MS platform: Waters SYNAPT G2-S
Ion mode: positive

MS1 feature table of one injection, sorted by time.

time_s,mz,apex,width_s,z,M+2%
491,166.049,5.6e2,9,-,-
492,142.049,2.1e3,6,-,-
492,192.101,1.8e3,16,1,-
492,274.058,1.4e3,20,-,-
492,244.164,1.0e3,7,-,-
492,210.037,9.8e2,5,-,-
492,367.061,7.9e2,4,-,-
492,370.171,6.5e2,8,-,-
492,319.126,6.2e2,19,-,-
492,124.039,5.9e2,13,-,-
493,342.117,1.7e3,6,-,-
493,195.043,1.3e3,5,-,-
493,310.174,1.2e3,43,-,-
493,171.076,1.1e3,15,-,-
493,102.055,6.7e2,10,-,-
494,241.048,2.5e3,6,-,-
494,148.060,1.4e3,8,-,-
494,247.128,1.2e3,6,-,-
494,542.255,1.1e3,20,-,-
494,275.159,5.4e2,12,-,-
495,317.169,2.0e3,6,-,-
495,360.127,1.4e3,6,1,-
495,315.083,1.3e3,33,-,-
495,246.145,1.2e3,6,-,-
495,347.155,1.2e3,6,-,-
495,272.170,9.4e2,10,-,-
495,401.119,7.4e2,37,-,-
495,352.185,5.2e2,10,-,-
496,384.150,2.4e3,6,-,-
496,319.159,2.2e3,6,-,-
496,376.194,9.4e2,9,-,-
496,292.101,8.7e2,6,-,-
496,253.076,7.1e2,9,-,-
496,385.145,6.4e2,11,-,-
496,232.098,6.3e2,17,-,-
496,241.117,5.5e2,7,-,-
497,210.087,2.7e3,6,-,-
497,126.055,2.5e3,78,1,-
497,351.174,2.4e3,9,-,-
497,410.165,1.9e3,10,-,-
497,110.071,1.6e3,8,-,-
497,340.009,1.5e3,5,-,-
497,223.118,1.4e3,6,-,-
497,333.165,1.2e3,16,-,-
497,299.109,1.2e3,29,-,-
497,310.136,1.1e3,15,-,-
497,323.159,9.9e2,8,-,-
497,324.035,8.8e2,4,-,-
497,339.152,8.6e2,4,-,-
497,452.203,8.4e2,6,-,-
497,180.101,8.4e2,13,-,-
497,198.037,7.6e2,7,-,-
497,181.107,5.7e2,15,-,-
497,324.151,5.2e2,9,-,-
497,122.071,5.2e2,15,-,-
498,271.060,2.6e3,5,1,-
498,447.089,1.8e3,5,-,-
498,156.076,1.6e3,8,-,-
498,204.032,1.3e3,7,-,-
498,367.169,1.1e3,11,-,-
498,430.170,7.8e2,7,-,-
498,342.201,6.9e2,5,-,-
498,199.071,6.1e2,8,-,-
498,363.175,6.0e2,8,-,-
498,288.076,5.8e2,15,-,-
499,199.059,2.4e3,6,-,-
499,252.072,2.3e3,9,-,-
499,195.112,1.4e3,8,-,-
499,111.055,1.3e3,6,-,-
499,258.097,1.1e3,7,-,-
499,786.356,8.4e2,6,-,-
499,387.221,7.4e2,7,-,-
499,115.039,6.6e2,5,-,-
499,368.180,5.3e2,7,-,-
499,613.055,5.2e2,4,-,-
500,259.140,2.5e3,18,-,-
500,129.065,2.1e3,7,-,-
500,217.070,2.0e3,5,-,-
500,355.072,1.9e3,8,1,-
500,140.034,9.0e2,9,-,-
500,272.112,8.4e2,7,-,-
500,328.185,7.2e2,5,-,-
500,298.101,6.2e2,10,-,-
500,275.134,5.8e2,7,-,-
502,455.116,2.3e3,6,-,-
502,450.125,2.1e3,9,-,-
502,439.141,1.8e3,7,-,-
502,178.950,1.4e3,8,-,-
502,179.070,1.3e3,8,-,-
502,252.053,1.2e3,10,-,-
502,163.060,1.1e3,21,-,-
502,255.106,1.0e3,8,-,-
502,166.086,9.3e2,15,-,-
502,324.127,9.1e2,17,-,-
502,771.360,8.5e2,6,-,-
502,197.080,7.8e2,4,-,-
502,377.165,7.7e2,6,-,-
502,835.245,7.4e2,10,-,-
502,281.111,7.0e2,17,-,-
502,762.217,6.8e2,20,-,-
502,280.138,6.8e2,20,-,-
502,527.243,5.9e2,24,-,-
502,273.155,5.5e2,20,-,-
502,388.391,5.4e2,48,-,-
502,305.152,5.2e2,7,-,-
503,233.112,8.7e2,11,-,-
504,244.139,9.4e2,6,-,-
504,323.125,7.9e2,7,-,-
504,320.169,7.3e2,8,-,-
504,321.079,5.8e2,14,-,-
505,311.122,2.6e3,5,-,-
505,307.157,1.1e3,8,-,-
505,379.084,5.3e2,23,-,-
506,543.129,2.5e3,7,1,-
506,223.118,2.3e3,5,-,-
506,145.049,1.9e3,10,-,-
506,325.112,1.9e3,14,-,-
506,127.039,1.3e3,9,-,-
506,237.133,1.3e3,4,-,-
506,376.194,1.2e3,6,-,-
506,198.037,1.1e3,6,-,-
506,258.144,5.9e2,5,-,-
507,384.149,2.2e3,5,-,-
507,165.054,1.7e3,6,-,-
507,610.181,1.5e3,95,-,-
507,473.176,1.5e3,6,-,-
507,343.062,1.0e3,5,-,-
507,158.055,7.8e2,4,-,-
507,522.201,7.6e2,4,-,-
507,137.059,7.3e2,13,-,-
507,295.102,7.0e2,15,-,-
507,329.063,6.6e2,13,-,-
507,267.107,6.3e2,5,-,-
507,319.152,5.3e2,11,-,-
508,183.065,2.1e3,6,-,-
508,347.072,1.6e3,5,-,-
508,134.044,1.3e3,6,-,-
508,323.159,1.1e3,6,-,-
508,232.140,1.1e3,7,-,-
508,131.045,7.6e2,5,-,-
508,285.070,6.1e2,9,-,-
508,289.091,5.9e2,4,-,-
509,355.072,2.4e3,6,-,-
509,432.116,1.8e3,5,-,-
509,430.169,1.4e3,5,-,-
509,240.086,1.0e3,6,-,-
509,187.144,9.8e2,11,-,-
509,140.034,9.4e2,5,-,-
509,370.134,9.1e2,6,-,-
509,296.159,7.7e2,7,-,-
509,488.083,7.2e2,6,-,-
509,313.115,6.0e2,8,-,-
509,297.084,5.9e2,9,-,-
510,342.117,2.0e3,21,-,-
510,482.147,1.3e3,6,-,-
510,195.112,1.2e3,6,-,-
510,687.199,1.0e3,66,-,-
510,271.066,1.0e3,6,-,-
510,256.092,8.3e2,5,-,-
510,487.102,6.9e2,5,-,-
510,584.264,6.8e2,19,-,-
510,218.102,6.7e2,6,-,-
510,100.039,6.5e2,10,-,-
510,292.137,5.8e2,5,-,-
510,503.080,5.7e2,15,-,-
510,416.176,5.6e2,5,-,-
510,303.070,5.3e2,9,-,-
511,330.117,1.1e3,10,-,-
511,546.217,5.9e2,13,-,-
512,304.151,1.9e3,6,-,-
512,491.078,1.1e3,16,-,-
512,263.160,7.0e2,16,-,-
513,453.232,1.8e3,6,-,-
513,114.066,1.3e3,16,-,-
513,286.138,1.1e3,9,-,-
513,475.106,8.2e2,16,-,-
513,227.139,7.3e2,22,-,-
513,426.221,5.6e2,11,-,-
514,162.076,1.5e3,4,-,-
514,245.149,1.3e3,8,-,-
514,320.170,1.2e3,5,-,-
514,299.053,1.2e3,5,-,-
514,315.129,1.1e3,5,-,-
514,813.372,9.0e2,5,-,-
514,138.054,8.6e2,79,-,-
514,217.154,6.7e2,11,-,-
514,239.139,5.4e2,7,-,-
515,165.054,2.3e3,5,-,-
515,376.123,1.9e3,6,-,-
515,212.054,1.6e3,6,-,-
515,178.950,1.6e3,8,-,-
515,156.065,1.3e3,42,-,-
515,397.052,1.0e3,5,-,-
515,330.081,9.7e2,6,-,-
515,429.187,6.3e2,6,-,-
515,154.049,6.1e2,6,-,-
515,310.140,5.6e2,10,-,-
516,473.176,2.5e3,5,-,-
516,205.052,1.4e3,7,-,-
516,189.087,9.9e2,6,-,-
516,137.060,9.2e2,7,-,-
516,381.078,9.1e2,5,-,-
516,184.107,7.7e2,11,-,-
516,284.130,7.0e2,8,-,-
516,243.133,6.5e2,13,-,-
516,152.070,5.7e2,9,-,-
516,762.210,5.7e2,10,-,-
518,623.122,2.1e3,4,1,-
518,136.062,1.8e3,6,-,-
518,329.046,1.7e3,6,-,-
518,226.071,1.7e3,8,-,-
518,232.118,1.4e3,5,-,-
518,749.281,1.2e3,5,1,-
518,222.078,1.2e3,6,-,-
518,280.101,1.1e3,7,-,-
518,457.110,1.1e3,5,-,-
518,246.097,1.1e3,7,-,-
518,292.102,1.1e3,17,-,-
518,204.086,1.0e3,17,-,-
518,298.102,9.4e2,19,-,-
518,253.153,8.3e2,28,-,-
518,237.159,7.7e2,14,-,-
518,242.102,7.6e2,8,-,-
518,219.097,7.3e2,7,-,-
518,483.245,7.0e2,5,-,-
518,262.092,6.8e2,8,-,-
518,112.075,6.6e2,9,-,-
518,489.169,5.9e2,14,-,-
518,289.147,5.4e2,9,-,-
519,472.190,2.8e3,7,1,18
519,279.154,1.5e3,11,-,-
519,625.291,5.6e2,19,-,-
520,453.232,2.0e3,5,-,-
520,243.097,9.3e2,28,-,-
520,284.084,6.9e2,10,-,-
520,346.114,5.5e2,9,-,-
521,252.072,2.7e3,4,-,-
521,159.076,2.6e3,6,-,-
521,375.052,2.5e3,5,-,-
521,329.144,1.5e3,4,-,-
521,141.018,1.5e3,5,-,-
521,291.129,1.3e3,5,-,-
521,315.129,1.3e3,4,-,-
521,227.065,9.4e2,14,-,-
521,129.018,6.3e2,4,-,-
521,353.071,6.2e2,7,-,-
521,292.129,5.3e2,15,-,-
522,228.097,1.3e3,18,1,-
522,356.133,9.1e2,6,-,-
522,443.128,7.2e2,11,-,-
522,162.112,7.0e2,13,-,-
522,233.115,5.9e2,17,-,-
523,212.055,1.6e3,5,-,-
523,130.050,1.1e3,6,-,-
523,286.138,1.1e3,5,-,-
523,320.034,9.7e2,6,-,-
523,235.020,9.1e2,4,-,-
523,255.102,7.8e2,21,-,-
523,504.188,7.5e2,7,-,-
524,339.153,7.4e2,7,-,-
524,235.093,5.3e2,10,-,-
525,215.138,9.8e2,4,-,-
526,338.143,1.5e3,19,1,-
526,365.103,1.3e3,6,-,-
526,280.102,1.2e3,6,-,-
526,310.168,8.7e2,19,-,-
526,225.123,8.2e2,23,-,-
526,242.102,7.3e2,7,-,-
527,338.085,9.4e2,4,-,-
527,228.170,6.5e2,16,-,-
527,213.048,5.8e2,17,-,-
527,543.236,5.6e2,15,1,-
528,396.211,7.4e2,13,-,-
528,610.280,6.8e2,19,1,-
528,173.055,5.7e2,10,-,-
528,288.117,5.6e2,15,-,-
529,295.149,2.4e3,15,1,-
529,319.149,9.4e2,14,-,-
529,277.138,6.9e2,10,-,-
529,375.223,6.8e2,20,-,-
529,212.091,6.5e2,20,-,-
529,173.056,6.0e2,17,-,-
529,368.181,5.7e2,10,-,-
529,764.215,5.4e2,4,-,-
529,421.142,5.2e2,5,-,-
530,133.097,2.3e3,14,-,-
530,213.015,8.9e2,4,-,-
530,527.196,7.8e2,10,1,-
530,365.154,6.1e2,5,-,-
530,325.175,5.2e2,12,-,-
531,115.086,1.8e3,14,-,-
531,231.097,1.5e3,7,-,-
531,254.149,1.3e3,11,-,-
531,289.150,9.6e2,25,-,-
531,322.149,6.8e2,11,-,-
531,122.026,6.6e2,19,-,-
531,397.075,5.7e2,12,-,-
532,151.983,2.5e3,8,-,-
532,248.112,2.1e3,6,-,-
532,745.197,1.9e3,7,1,25
532,217.081,1.2e3,9,-,-
532,144.065,1.1e3,5,-,-
532,504.191,1.1e3,13,-,-
532,235.092,9.0e2,6,-,-
532,262.102,8.3e2,8,-,-
532,372.151,6.1e2,8,-,-
532,195.026,5.7e2,9,-,-
532,379.180,5.3e2,15,-,-
534,259.140,8.6e2,12,-,-
534,333.158,7.8e2,9,-,-
534,120.011,7.1e2,10,-,-
534,244.092,6.8e2,6,-,-
534,766.264,6.4e2,4,-,-
535,254.077,1.7e3,7,-,-
535,253.093,1.5e3,9,-,-
535,523.204,1.1e3,17,-,-
535,156.077,8.0e2,7,-,-
535,259.128,7.7e2,18,-,-
535,847.290,7.7e2,8,-,-
535,270.063,6.6e2,6,-,-
535,333.165,5.3e2,8,-,-
536,127.039,1.6e3,20,-,-
536,505.175,1.5e3,14,1,-
536,342.139,9.6e2,15,-,-
536,553.261,6.5e2,9,-,-
537,496.129,1.2e3,4,1,-
537,289.091,1.0e3,19,-,-
537,611.183,9.0e2,13,-,-
537,260.089,7.1e2,7,-,-
537,303.069,7.1e2,5,-,-
537,829.370,6.1e2,4,-,-
537,480.132,6.0e2,10,-,-
537,762.217,5.8e2,30,-,-
538,239.138,1.1e3,4,-,-
538,114.066,8.8e2,5,-,-
538,835.245,8.5e2,5,-,-
538,273.144,6.4e2,21,-,-
538,381.099,5.9e2,4,-,-
538,568.149,5.4e2,8,-,-
539,274.102,2.4e3,16,-,-
539,278.123,1.5e3,5,1,-
539,677.188,1.3e3,3,1,-
539,236.149,1.2e3,52,-,-
539,275.135,1.1e3,5,-,-
539,321.080,1.1e3,4,-,-
539,225.087,1.0e3,7,-,-
539,256.093,8.8e2,10,-,-
539,275.104,8.2e2,34,-,-
539,354.139,7.6e2,17,-,-
539,363.166,5.5e2,5,-,-
540,278.086,1.2e3,8,-,-
540,260.077,7.4e2,11,-,-
540,284.082,5.7e2,19,-,-
541,761.228,6.2e2,6,-,-
543,637.194,1.1e3,6,-,-
543,515.145,8.4e2,5,-,-
544,364.063,1.4e3,6,-,-
544,752.189,1.3e3,6,-,-
544,557.601,7.2e2,6,-,-
545,374.128,1.9e3,5,-,-
545,615.098,1.1e3,7,1,-
545,672.593,9.0e2,7,2,-
545,845.084,8.4e2,7,-,-
545,690.969,8.3e2,8,-,-
545,730.092,7.9e2,7,1,-
545,823.484,7.6e2,4,-,-
545,787.588,7.1e2,6,-,-
545,788.585,6.5e2,5,-,-
546,133.028,2.7e3,8,-,-
546,765.492,2.5e3,9,1,20
546,230.995,8.8e2,10,-,-
546,365.011,7.2e2,9,-,-
546,827.943,6.2e2,12,-,-
546,766.481,5.4e2,13,2,-
547,460.982,8.0e2,11,-,-
547,575.976,7.9e2,9,-,-
550,728.924,8.8e2,15,-,-
550,355.069,7.0e2,6,-,-
550,603.466,5.7e2,9,1,-
550,613.932,5.6e2,14,-,-
551,298.097,2.0e3,16,-,-
551,279.686,1.6e3,15,2,-
551,835.238,1.2e3,34,-,-
551,162.112,9.5e2,5,-,-
551,363.164,7.7e2,8,-,-
551,190.048,5.5e2,8,-,-
552,112.050,2.1e3,6,-,-
552,173.021,1.6e3,7,-,-
552,712.950,8.0e2,15,-,-
552,136.062,7.7e2,19,-,-
552,762.218,6.7e2,12,-,-
553,203.065,2.4e3,5,-,-
553,268.300,1.3e3,53,-,-
553,261.036,1.3e3,5,-,-
553,265.139,6.6e2,16,-,-
554,221.076,2.3e3,6,1,-
554,130.050,2.1e3,6,-,-
554,486.502,1.5e3,56,-,-
554,175.071,7.8e2,5,-,-
554,106.050,7.6e2,7,-,-
